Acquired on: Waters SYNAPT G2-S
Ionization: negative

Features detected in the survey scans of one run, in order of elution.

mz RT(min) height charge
439.137 1.19 6.0e2 -
129.055 1.19 4.6e2 -
245.014 1.19 4.2e2 -
234.043 1.19 3.6e2 -
288.107 1.19 3.5e2 -
568.076 1.19 3.1e2 -
402.996 1.20 3.7e3 -
218.067 1.20 2.3e3 -
301.103 1.20 1.1e3 -
227.104 1.20 9.9e2 -
179.035 1.20 9.8e2 -
156.066 1.20 8.3e2 -
323.096 1.20 5.8e2 -
365.157 1.20 5.3e2 -
248.022 1.20 3.3e2 -
301.057 1.22 4.5e3 1
622.191 1.22 1.8e3 -
170.046 1.22 1.6e3 -
165.020 1.22 1.1e3 -
130.022 1.22 8.2e2 -
451.147 1.22 7.7e2 -
323.039 1.22 7.1e2 -
272.080 1.22 6.2e2 -
650.070 1.22 5.0e2 -
335.043 1.22 4.3e2 -
387.021 1.22 3.7e2 -
254.068 1.22 3.0e2 -
168.030 1.22 2.9e2 -
289.057 1.24 3.1e3 -
369.008 1.24 2.1e3 -
347.028 1.24 5.2e2 -
528.104 1.24 3.4e2 -
493.085 1.25 4.6e3 1
281.028 1.25 3.6e3 -
277.003 1.25 3.4e3 -
167.035 1.25 2.5e3 -
384.982 1.25 1.4e3 -
325.018 1.25 1.2e3 -
532.041 1.25 1.2e3 -
297.002 1.25 6.2e2 -
363.090 1.25 5.8e2 -
365.044 1.25 4.9e2 -
401.035 1.25 3.8e2 -
227.068 1.27 5.1e3 -
244.999 1.27 3.5e3 -
148.973 1.27 2.6e3 -
308.081 1.27 2.5e3 -
165.022 1.27 2.2e3 -
117.056 1.27 1.8e3 -
217.989 1.27 1.7e3 -
184.061 1.27 1.3e3 -
343.067 1.27 1.1e3 -
139.040 1.27 9.9e2 -
614.245 1.27 9.5e2 -
298.954 1.27 6.6e2 -
471.929 1.27 6.4e2 -
406.964 1.27 6.2e2 -
124.016 1.27 5.6e2 -
203.972 1.27 5.0e2 -
123.009 1.27 4.7e2 -
473.121 1.27 4.2e2 -
472.074 1.27 4.1e2 -
320.937 1.29 3.9e3 1
336.910 1.29 3.3e3 1
231.993 1.29 2.6e3 -
520.073 1.29 2.3e3 -
427.041 1.29 2.0e3 -
444.024 1.29 1.5e3 -
148.040 1.29 1.2e3 -
313.056 1.29 1.2e3 -
183.028 1.29 9.5e2 -
357.045 1.29 8.6e2 -
154.051 1.29 7.3e2 -
262.003 1.29 6.0e2 -
292.051 1.29 5.2e2 -
176.029 1.29 3.6e2 -
428.030 1.29 3.0e2 -
140.071 1.29 3.0e2 -
116.928 1.29 2.9e2 -
202.072 1.32 4.2e3 -
298.070 1.32 3.9e3 -
305.056 1.32 3.4e3 1
657.102 1.32 1.8e3 -
519.100 1.32 1.7e3 -
280.975 1.32 1.6e3 -
296.949 1.32 1.5e3 -
479.086 1.32 1.4e3 -
295.131 1.32 1.4e3 -
215.002 1.32 1.3e3 -
158.083 1.32 9.5e2 -
308.100 1.32 5.1e2 -
152.035 1.32 3.1e2 -
282.085 1.33 5.4e3 -
337.080 1.33 3.5e3 -
232.029 1.33 2.5e3 -
250.039 1.33 2.1e3 -
317.100 1.33 1.6e3 -
179.035 1.33 1.5e3 -
187.025 1.33 1.3e3 -
296.118 1.33 1.1e3 -
